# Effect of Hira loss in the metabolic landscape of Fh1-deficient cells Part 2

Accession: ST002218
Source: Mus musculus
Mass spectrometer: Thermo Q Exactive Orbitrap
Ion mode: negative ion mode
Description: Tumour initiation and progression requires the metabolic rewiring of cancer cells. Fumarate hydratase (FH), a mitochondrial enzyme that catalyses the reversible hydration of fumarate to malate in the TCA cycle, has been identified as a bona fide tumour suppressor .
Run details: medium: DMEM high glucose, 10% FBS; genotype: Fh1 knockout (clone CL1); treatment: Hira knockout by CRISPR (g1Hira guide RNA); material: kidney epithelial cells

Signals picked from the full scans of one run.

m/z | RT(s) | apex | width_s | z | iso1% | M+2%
172.142 | 560 | 3.0e5 | 47 | - | - | -
99.045 | 560 | 2.1e5 | 56 | - | - | -
300.130 | 560 | 2.1e5 | 11 | - | - | -
201.077 | 560 | 1.8e5 | 14 | - | - | -
112.041 | 560 | 1.8e5 | 15 | - | - | -
540.227 | 560 | 1.8e5 | 11 | - | - | -
133.087 | 560 | 1.6e5 | 11 | - | - | -
137.024 | 560 | 1.5e5 | 7 | - | - | -
261.067 | 560 | 1.4e5 | 11 | - | - | -
96.960 | 560 | 1.3e5 | 7 | - | - | -
378.137 | 560 | 1.3e5 | 12 | - | - | -
199.170 | 561 | 5.0e5 | 544 | - | - | -
118.038 | 561 | 2.9e5 | 14 | - | - | -
125.024 | 561 | 2.3e5 | 15 | - | - | -
160.062 | 561 | 2.1e5 | 15 | - | - | -
260.075 | 561 | 1.3e5 | 7 | - | - | -
219.186 | 561 | 1.3e5 | 52 | - | - | -
200.054 | 562 | 5.4e5 | 21 | - | - | -
105.019 | 562 | 3.1e5 | 58 | - | - | -
225.062 | 562 | 2.5e5 | 29 | - | - | -
215.001 | 562 | 2.0e5 | 16 | - | - | -
110.025 | 562 | 1.6e5 | 47 | - | - | -
401.076 | 562 | 1.6e5 | 21 | - | - | -
465.198 | 562 | 1.5e5 | 21 | - | - | -
146.013 | 562 | 1.1e5 | 11 | - | - | -
227.093 | 562 | 1.1e5 | 32 | - | - | -
347.075 | 563 | 5.1e5 | 14 | - | - | -
430.157 | 563 | 4.8e5 | 10 | - | - | -
418.192 | 563 | 3.0e5 | 34 | - | - | -
368.156 | 563 | 2.4e5 | 19 | - | - | -
244.119 | 563 | 2.2e5 | 34 | - | - | -
92.022 | 563 | 2.0e5 | 21 | - | - | -
80.917 | 563 | 2.0e5 | 45 | - | - | -
265.148 | 563 | 1.8e5 | 14 | - | - | -
298.062 | 563 | 1.8e5 | 12 | - | - | -
369.086 | 563 | 1.7e5 | 9 | - | - | -
227.104 | 563 | 1.3e5 | 19 | - | - | -
172.993 | 563 | 1.3e5 | 10 | - | - | -
473.240 | 563 | 1.1e5 | 25 | - | - | -
85.030 | 565 | 9.7e5 | 86 | - | - | -
130.087 | 565 | 6.9e5 | 184 | - | - | -
391.065 | 565 | 2.7e5 | 7 | - | - | -
83.014 | 565 | 1.8e5 | 22 | - | - | -
122.025 | 565 | 1.3e5 | 7 | - | - | -
288.120 | 565 | 1.1e5 | 7 | - | - | -
148.044 | 565 | 1.1e5 | 5 | - | - | -
149.046 | 566 | 6.4e5 | 43 | - | - | -
103.999 | 566 | 5.3e5 | 55 | - | - | -
188.093 | 566 | 4.3e5 | 30 | - | - | -
546.173 | 566 | 3.5e5 | 27 | - | - | -
211.001 | 566 | 3.3e5 | 9 | - | - | -
354.073 | 566 | 2.8e5 | 12 | - | - | -
72.993 | 566 | 2.5e5 | 42 | - | - | -
306.049 | 566 | 2.5e5 | 39 | - | - | -
647.247 | 566 | 1.9e5 | 6 | - | - | -
239.115 | 566 | 1.7e5 | 9 | - | - | -
259.105 | 566 | 1.7e5 | 16 | - | - | -
299.099 | 566 | 1.6e5 | 30 | - | - | -
145.123 | 566 | 1.4e5 | 20 | - | - | -
226.109 | 566 | 1.3e5 | 6 | - | - | -
215.063 | 566 | 1.3e5 | 10 | - | - | -
158.046 | 566 | 1.3e5 | 6 | - | - | -
418.173 | 566 | 1.2e5 | 31 | - | - | -
100.004 | 566 | 1.1e5 | 10 | - | - | -
174.077 | 566 | 1.1e5 | 10 | - | - | -
316.140 | 566 | 1.0e5 | 17 | - | - | -
410.090 | 566 | 9.9e4 | 7 | - | - | -
131.035 | 567 | 1.0e6 | 76 | 1 | 5 | -
215.093 | 567 | 1.5e5 | 15 | - | - | -
271.070 | 567 | 1.2e5 | 9 | - | - | -
223.134 | 567 | 1.2e5 | 65 | - | - | -
169.123 | 567 | 1.2e5 | 9 | - | - | -
189.088 | 567 | 1.2e5 | 7 | - | - | -
104.035 | 567 | 1.0e5 | 9 | - | - | -
185.118 | 567 | 1.0e5 | 7 | - | - | -
176.056 | 568 | 7.0e5 | 11 | - | - | -
95.014 | 568 | 3.7e5 | 43 | - | - | -
218.078 | 568 | 3.7e5 | 10 | - | - | -
242.104 | 568 | 3.0e5 | 16 | - | - | -
290.088 | 568 | 2.4e5 | 9 | - | - | -
346.127 | 568 | 2.4e5 | 25 | - | - | -
376.138 | 568 | 2.0e5 | 12 | - | - | -
456.105 | 568 | 1.5e5 | 7 | - | - | -
265.048 | 568 | 1.1e5 | 5 | - | - | -
88.040 | 570 | 1.2e6 | 5 | - | - | -
379.065 | 570 | 9.4e5 | 10 | - | - | -
194.049 | 570 | 6.3e5 | 7 | - | - | -
166.975 | 570 | 4.5e5 | 11 | - | - | -
382.049 | 570 | 2.7e5 | 9 | - | - | -
592.200 | 570 | 2.3e5 | 5 | - | - | -
374.113 | 570 | 2.1e5 | 6 | - | - | -
144.038 | 570 | 1.8e5 | 10 | - | - | -
135.082 | 570 | 1.4e5 | 31 | - | - | -
93.019 | 570 | 1.3e5 | 12 | - | - | -
693.263 | 570 | 1.2e5 | 12 | - | - | -
149.097 | 570 | 1.0e5 | 15 | - | - | -
436.113 | 571 | 1.2e6 | 10 | 1 | 14 | -
328.117 | 571 | 6.8e5 | 27 | 1 | 23 | -
336.099 | 571 | 1.8e5 | 15 | - | - | -
97.030 | 571 | 1.5e5 | 25 | - | - | -
